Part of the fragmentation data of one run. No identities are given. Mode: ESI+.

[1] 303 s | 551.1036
mz,intensity
193.050,999
149.025,529
385.091,502
194.054,205
386.095,164
533.116,163
511.357,129
150.024,82
359.076,58
297.039,48
221.127,45
549.303,44
342.074,40
532.173,40
526.007,39
527.005,39
534.120,38
330.003,37

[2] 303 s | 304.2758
mz,intensity
256.265,999
137.073,532
261.131,292
163.147,272
179.178,244
187.115,228
173.132,223
175.136,219
244.136,215
97.990,183
256.219,166
279.989,158
302.178,122

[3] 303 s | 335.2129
mz,intensity
317.206,999
201.165,787
271.205,474
253.196,320
247.183,276
272.209,236
202.169,232
318.210,228
209.137,194
215.138,172
109.103,170
317.285,164
200.148,162
201.139,162
243.212,158
121.100,154
299.212,152
269.190,150

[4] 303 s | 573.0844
mz,intensity
117.094,999
149.028,950
451.220,899
502.226,899
307.125,829
120.954,819
571.030,809
230.251,800
133.083,790
478.101,790
420.106,759
239.146,739
262.217,739
357.208,719
297.031,690
533.134,690
311.071,649
529.236,649

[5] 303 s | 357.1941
mz,intensity
317.045,999
149.033,689
194.057,666
120.066,659
270.168,643
318.230,612
165.126,573
326.059,573
179.104,504
271.212,465
237.075,449
313.203,449
297.181,426
250.218,410
341.069,403
302.316,333
204.980,325
337.321,287

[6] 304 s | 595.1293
mz,intensity
193.050,999
577.134,810
237.076,757
385.092,649
429.120,402
578.135,215
149.023,214
238.082,90
341.067,88
579.141,88
386.089,82
430.125,76
194.053,60
211.061,47
533.108,45
359.067,36
533.062,28
150.026,24

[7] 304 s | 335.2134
mz,intensity
201.162,999
271.206,949
317.209,706
247.171,472
109.103,337
202.160,310
287.201,300
318.217,291
201.212,230
290.158,227
110.099,223
289.225,219
208.142,205
183.115,203
252.985,201
151.109,192
131.083,190
272.205,184

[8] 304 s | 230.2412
mz,intensity
155.139,999
228.264,561
189.889,549
212.229,505
81.071,345
149.006,345

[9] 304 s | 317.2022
mz,intensity
271.203,999
299.197,556
253.195,550
203.146,436
241.152,357
200.120,345
134.102,341
315.271,322
243.209,288
197.132,269
182.112,266
229.198,253
175.105,250
159.078,243
207.148,237
289.210,234
165.072,231
293.067,221

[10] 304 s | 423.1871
mz,intensity
186.189,999
400.122,722
344.113,668
403.276,638
413.282,622
361.747,561
145.117,515
307.940,515
333.198,507
211.927,461
117.089,446
421.323,415
219.125,400
397.081,361
419.769,276
327.049,169

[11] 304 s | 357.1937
mz,intensity
308.046,999
178.085,979
254.203,899
326.047,789
211.100,719
355.193,689
249.088,669
355.322,489
231.164,400
235.080,400
282.991,389
297.262,290

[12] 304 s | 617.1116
mz,intensity
89.060,999
415.279,999
237.087,908
215.029,890
503.043,872
385.086,854
599.440,844
615.330,836
369.156,817
206.056,808
373.205,790
269.102,763
429.167,763
177.085,754
221.137,754
369.225,727
330.164,717
400.239,690

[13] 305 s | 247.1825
mz,intensity
229.177,999
155.143,572
156.147,120
230.185,105
156.164,80
95.092,73
187.113,72
229.226,70
188.123,66
207.132,59
174.152,57
228.270,45

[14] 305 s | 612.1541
mz,intensity
193.052,999
429.120,734
577.136,684
237.077,644
385.098,623
609.357,401
117.088,373
411.082,339
251.125,321
281.203,302
311.258,284
471.125,284
342.077,280
279.697,268
265.711,256
531.384,256
492.141,247
89.059,244

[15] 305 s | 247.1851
mz,intensity
229.179,999
155.144,821
156.145,224
95.084,104
191.100,95
81.070,82
231.182,79
81.079,78
166.103,61
206.134,31

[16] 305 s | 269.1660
mz,intensity
191.156,999
209.228,823
194.056,661
145.102,646
229.218,639
174.143,632
208.141,624
252.166,521
239.074,514
221.194,448
152.081,390
187.107,367
251.129,169
229.112,88

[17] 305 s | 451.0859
mz,intensity
311.149,999
360.245,801
212.203,792
163.101,586
111.045,568
284.066,534
298.269,517
394.217,500
449.287,474
335.150,396
375.071,327
449.149,276

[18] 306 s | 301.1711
mz,intensity
255.177,999
109.098,968
131.086,798
254.198,779
283.184,743
95.085,536
265.150,530
137.061,518
255.224,511
256.180,500
259.167,445
242.114,426
119.085,414
241.059,396
225.123,390
241.136,359
256.278,359
172.116,353

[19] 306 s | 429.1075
mz,intensity
385.094,999
254.249,274
329.182,229
388.077,227
364.147,215
193.049,207
368.202,195
149.026,183
341.137,174
237.074,162
369.086,153
382.160,150
267.177,148
319.215,136
219.065,133
269.180,131
142.940,129
352.123,129

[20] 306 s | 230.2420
mz,intensity
189.127,999
208.118,905
186.113,858

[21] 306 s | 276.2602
mz,intensity
92.057,999
229.170,981
95.086,740
193.124,606
224.985,571
184.203,508
233.127,500
274.228,464
257.209,303
259.762,268

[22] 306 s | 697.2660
mz,intensity
451.094,999
694.769,429
161.116,404
695.461,398
371.876,360
196.092,353
339.123,349
688.125,328
196.080,318
241.182,311
225.007,297
430.123,290
341.001,280
363.166,273
622.281,263
237.083,259
388.367,245
694.264,235

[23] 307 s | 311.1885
mz,intensity
98.984,999
143.010,604
142.937,119
268.230,95
230.892,84
143.097,82
163.145,67
273.183,63
221.987,62
244.061,61
116.993,60
131.086,58
295.172,46
281.947,22

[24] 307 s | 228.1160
mz,intensity
228.118,999
215.995,163
212.242,152
186.963,108
199.094,51

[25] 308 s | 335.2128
mz,intensity
319.229,999
333.198,582
335.211,561
109.104,425
272.207,417
287.207,413
136.118,384
145.102,384
288.213,371
301.211,363
289.216,343
191.069,330
91.054,322
177.162,322
187.152,305
265.992,297
179.142,293
291.226,289

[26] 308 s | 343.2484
mz,intensity
325.249,999
226.216,445
128.072,340
161.095,230
326.246,167
252.248,130
295.212,91
154.936,90
131.930,89
143.083,85
307.281,82
307.236,81
323.117,73
130.069,71
341.295,70
228.114,68
145.088,66
343.253,66

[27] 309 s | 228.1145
mz,intensity
228.118,999
228.268,982
227.091,103
228.352,50

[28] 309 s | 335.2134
mz,intensity
271.204,999
299.198,558
333.196,425
289.112,311
152.122,303
155.086,303
319.298,279
199.152,259
258.199,243
123.075,235
139.106,235
289.221,235
281.179,230
318.250,230
288.207,226
229.155,222
283.177,218
271.766,198

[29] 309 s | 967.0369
mz,intensity
922.011,999
923.004,222
964.368,143
965.370,143
575.298,122
477.213,115
647.032,110
630.295,102
259.944,100
547.108,99
582.286,99
369.160,87
361.239,83
224.133,80
621.164,79
454.715,75
325.131,74
679.419,73

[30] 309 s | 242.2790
mz,intensity
95.087,999
123.118,824
162.133,728
105.030,719
202.956,491

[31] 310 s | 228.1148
mz,intensity
209.160,999
109.099,886
169.048,875
203.998,772
183.147,731
152.938,587
149.134,535
139.141,515

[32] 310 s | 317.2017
mz,intensity
271.204,999
253.199,428
289.218,424
272.209,395
300.189,395
234.092,392
215.140,388
257.117,366
299.178,362
275.158,340
149.056,329
282.200,322
271.172,289
243.215,286
187.122,271
301.227,260
200.154,253
188.118,249

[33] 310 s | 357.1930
mz,intensity
317.222,999
355.160,599
171.116,540
207.109,470
339.041,459
187.046,454
229.105,427
169.199,421
299.201,416
283.174,394
311.995,372
317.826,372
320.897,356
190.134,286
245.219,281
340.197,254
355.325,243
339.193,232

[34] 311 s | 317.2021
mz,intensity
271.206,999
215.147,368
173.130,216
145.100,202
272.200,190
257.204,187
243.132,155
211.113,147
256.182,147
253.191,145
213.126,142
185.133,136
132.091,127
180.068,122
162.134,121
171.118,121
272.848,117
299.196,115

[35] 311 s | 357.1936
mz,intensity
339.193,999
173.098,334
123.115,325
211.145,283
341.196,242
326.157,235
214.119,220
355.163,207
115.086,204
171.067,194
241.110,178
295.229,146
354.863,70

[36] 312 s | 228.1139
mz,intensity
97.990,999
145.095,923
121.082,859
186.952,859
219.083,316

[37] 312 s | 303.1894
mz,intensity
197.130,999
133.098,987
255.177,867
257.188,855
109.099,819
283.175,783
240.178,770
139.108,747
203.112,662
241.160,650
202.019,638
209.129,638
198.114,626
301.224,626

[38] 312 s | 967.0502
mz,intensity
922.005,999
947.983,189
923.004,177
159.072,146
677.976,130
437.192,117
277.926,114
689.061,111
520.086,105
229.921,104
319.930,101
453.970,101
196.061,99
563.019,98
923.998,95
147.104,94
133.088,90
371.176,87

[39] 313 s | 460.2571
mz,intensity
119.085,999
415.214,966
135.080,404
281.139,239
416.215,220
120.089,94
136.083,70
107.085,62
295.113,58
256.175,50
282.144,47
295.135,46
147.062,43
417.228,41
117.068,39
278.153,39
417.137,38
246.008,36

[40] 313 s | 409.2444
mz,intensity
189.129,999
245.234,844
186.054,690
374.161,654
373.161,554
404.743,454
310.133,427
350.018,354
358.906,163

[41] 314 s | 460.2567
mz,intensity
415.209,999
119.085,901
416.215,247
135.080,218
281.138,182
120.090,70
147.065,70
417.210,59
280.121,34
171.124,32
91.058,31
111.045,28
129.053,27
169.098,25
229.140,25
281.111,24
446.217,23
173.094,22

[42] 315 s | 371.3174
mz,intensity
268.267,999
177.093,364
328.908,327
129.060,317
335.231,317
257.916,273
257.107,230
331.212,230
327.205,223
369.121,219
317.212,216
269.276,189
369.287,149
325.209,51

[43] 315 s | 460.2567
mz,intensity
119.085,999
415.213,872
416.213,435
135.082,292
281.139,180
194.892,149
177.109,128
107.085,122
282.137,116
253.123,111
263.131,111
417.155,110
161.125,106
397.294,106
229.934,104
279.106,95
398.265,94
415.166,93

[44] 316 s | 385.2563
mz,intensity
185.093,999
175.102,162
186.088,127
134.087,123
155.078,123
142.940,114
303.201,94
203.106,93
325.143,90
359.137,90
181.947,87
383.113,85
185.140,65
247.050,59
383.213,55
244.083,54
383.247,54
347.211,31

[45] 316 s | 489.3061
mz,intensity
425.302,999
407.297,945
245.141,615
189.162,595
233.195,553
195.134,512
101.082,454
188.103,454
409.298,454
224.117,450
453.352,450
454.313,425
487.354,417
265.197,409
372.900,409
471.344,409
241.110,405
171.113,392

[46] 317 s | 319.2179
mz,intensity
273.224,999
263.164,739
219.134,709
137.098,549
93.070,545
271.201,545
150.100,540
255.212,471
159.114,441
298.073,415
182.128,389
273.185,368
264.136,359
299.203,354
170.121,324
217.158,311
285.171,311
280.268,307

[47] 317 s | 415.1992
mz,intensity
119.086,999
413.286,256
135.085,140
120.090,119
395.310,112
375.933,105
119.059,101
195.128,85
133.063,81
177.094,78
229.941,78
137.098,73
355.203,68
357.970,55
281.143,51
234.943,50
297.109,27
357.214,25

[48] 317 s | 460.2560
mz,intensity
415.207,999
119.087,672
458.325,324
135.078,318
416.234,293
103.076,274
380.217,259
165.921,237
414.221,234
338.741,216
99.042,213
377.131,207
268.169,194
194.886,191
361.282,182
415.322,173
435.177,173
362.378,166

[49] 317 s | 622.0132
mz,intensity
325.143,999
133.087,424
331.958,319
103.083,303
327.134,274
410.188,267
414.183,238
195.126,236
540.019,236
585.254,224
249.907,215
413.971,215
520.182,212
243.205,205
605.014,205
433.986,203
210.111,196
223.981,191

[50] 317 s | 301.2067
mz,intensity
199.147,999
299.211,465
254.207,430
145.090,421
109.098,401
284.287,381
255.214,361
200.149,351
257.229,346
285.177,346
254.059,321
259.164,317
212.122,312
229.166,277
247.167,257
299.303,252
282.275,242
274.310,114

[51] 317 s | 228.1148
mz,intensity
210.111,999
211.133,775

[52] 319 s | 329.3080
mz,intensity
268.263,999
269.265,232
123.118,28
211.205,26
171.119,25
259.198,24
296.259,24
289.162,22
76.040,21

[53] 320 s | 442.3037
mz,intensity
355.143,999
378.161,991
396.171,575
362.323,432
265.199,424
440.293,387
327.132,359
245.169,355
419.199,347
261.189,338
373.157,314
396.223,314
235.150,302
379.164,293
341.244,281
325.280,277
425.346,265
282.193,261

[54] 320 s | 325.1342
mz,intensity
325.139,999
166.130,361
263.169,347
223.122,313
265.120,295
280.195,284
187.151,280
308.221,265
203.176,243
282.195,243
263.203,229
279.847,181
262.225,70
204.184,52

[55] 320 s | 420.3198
mz,intensity
270.242,999
314.269,416
402.346,313
358.291,295
179.072,254
89.056,232
315.267,223
272.239,209
402.318,209
107.074,200
235.906,193
281.230,191
397.158,184
271.237,182
236.174,173
355.233,168
214.891,161
301.038,159

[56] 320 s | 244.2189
mz,intensity
226.216,999
242.285,784
207.183,666
227.217,375
190.996,333
227.207,250

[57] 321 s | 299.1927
mz,intensity
253.197,999
254.206,178
211.158,153
281.193,114
257.244,114
159.120,99
255.209,89
173.140,73
212.152,70
239.176,50
227.190,50
197.135,49
255.185,49
184.995,45
239.251,43
176.117,42
221.134,42
258.246,42

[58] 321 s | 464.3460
mz,intensity
446.346,999
358.295,961
270.241,872
314.264,868
101.096,707
447.341,550
402.319,415
316.284,393
229.162,385
226.222,378
304.153,281
273.205,277
254.943,262
239.147,251
421.154,247
315.267,243
425.250,240
212.201,206

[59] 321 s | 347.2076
mz,intensity
226.211,999
253.172,781
345.313,672
329.285,588
345.200,470
305.242,420

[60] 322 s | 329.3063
mz,intensity
268.265,999
99.115,466
269.274,331
327.346,306
312.329,302
161.138,268
285.189,261
197.190,236
239.130,230
263.151,205
311.202,202
275.204,180
277.210,170
203.960,164
286.249,50
327.185,47

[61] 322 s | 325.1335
mz,intensity
203.178,999
243.208,726
142.939,642
279.225,564
250.142,480
171.136,458
209.139,458
261.220,396
111.113,374
285.286,363
323.164,352
99.114,346
282.997,329
292.072,296
215.068,290
279.176,285
224.081,268
262.222,268

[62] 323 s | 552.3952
mz,intensity
402.321,999
358.295,959
314.268,279
446.351,210
270.239,198
403.319,155
447.350,128
248.879,114
534.405,109
129.099,103
375.131,92
359.293,92
490.357,92
232.078,89
315.270,88
550.627,87
145.049,81
491.378,77

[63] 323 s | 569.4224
mz,intensity
314.270,999
552.405,429
553.417,401
315.273,301
175.096,277
567.853,240
534.389,230
554.402,223
566.341,221
316.274,215
345.262,202
366.012,186
197.109,180
358.296,173
155.007,171
547.404,167
339.701,160
195.121,156

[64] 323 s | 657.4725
mz,intensity
640.466,999
446.347,756
490.373,497
358.294,425
402.326,413
534.398,394
314.270,267
641.482,244
535.404,182
447.346,166
655.425,161
402.185,143
197.186,139
221.136,117
623.453,117
622.449,115
403.333,110
383.733,108

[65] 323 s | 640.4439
mz,intensity
446.348,999
402.323,489
359.214,401
534.399,284
358.296,222
447.351,197
314.270,188
490.384,184
403.324,152
359.298,140
596.448,127
492.383,120
491.383,107
264.182,93
176.109,89
414.285,82
239.162,82
196.070,77

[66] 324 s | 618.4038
mz,intensity
303.163,999
228.115,677
616.185,601
305.150,569
443.881,553
321.225,473
558.177,467
217.117,462
274.163,462
545.247,462
206.054,456
335.254,446
269.931,440
481.269,435
535.322,430
223.151,419
616.361,419
366.172,413

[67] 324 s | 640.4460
mz,intensity
402.322,999
359.215,710
446.355,640
490.368,620
193.052,410
358.300,311
447.352,306
616.640,306
530.193,303
89.064,289
239.148,278
264.182,275
491.353,272
189.017,270
253.142,270
314.273,270
99.080,264
226.217,264

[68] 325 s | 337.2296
mz,intensity
301.221,999
337.231,794
319.217,643
273.219,488
255.214,442
211.150,392
270.934,374
109.101,370
318.215,365
271.203,347
280.226,342
218.159,310
97.097,306
133.103,306
273.192,297
292.232,283
273.245,278
291.237,278

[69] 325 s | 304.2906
mz,intensity
91.052,999
136.110,754
201.157,538
121.102,400
139.112,346
302.303,346
191.146,338
120.961,314
212.243,310
257.188,298
133.098,269
267.212,257
122.995,236
257.159,224
149.135,212
152.997,163
286.226,159

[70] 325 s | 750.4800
mz,intensity
149.120,999
113.098,938
438.250,912
614.255,765
595.351,721
252.995,660
467.060,660
325.144,626
349.127,617
133.089,599
529.238,599
581.859,599
698.470,599
291.226,591
226.217,565
271.194,565
441.963,556
193.043,530

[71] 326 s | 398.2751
mz,intensity
157.091,999
219.109,940
396.232,829
230.164,736
355.182,703
113.070,601
263.214,584
320.264,559
311.132,550
359.164,550
294.274,533
128.069,491
357.199,398
378.162,355
364.201,330
317.092,237

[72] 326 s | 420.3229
mz,intensity
226.215,999
410.175,157
270.302,131
288.210,128
325.129,114
401.177,95
238.159,70
340.244,68
227.221,65
283.208,62
276.163,61
266.167,60
320.043,59
339.259,58
331.802,53
364.702,42
227.194,41
271.108,40

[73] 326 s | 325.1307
mz,intensity
287.138,999
303.022,999
249.252,964
145.102,940
265.208,929
157.105,823
242.206,764
308.218,728
251.162,623
267.266,564
242.120,447
226.222,353
142.941,294
142.963,235

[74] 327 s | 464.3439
mz,intensity
226.214,999
227.225,230
445.297,222
445.413,133
335.096,125
446.292,107
355.160,93
423.112,91
400.134,87
239.289,50

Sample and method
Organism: Homo sapiens
Mass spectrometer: maXis
Study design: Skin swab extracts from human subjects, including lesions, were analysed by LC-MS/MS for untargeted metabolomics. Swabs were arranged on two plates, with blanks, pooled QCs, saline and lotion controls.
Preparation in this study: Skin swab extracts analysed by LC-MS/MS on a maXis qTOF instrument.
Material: skin swab extract
Data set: skin swabs
Accession: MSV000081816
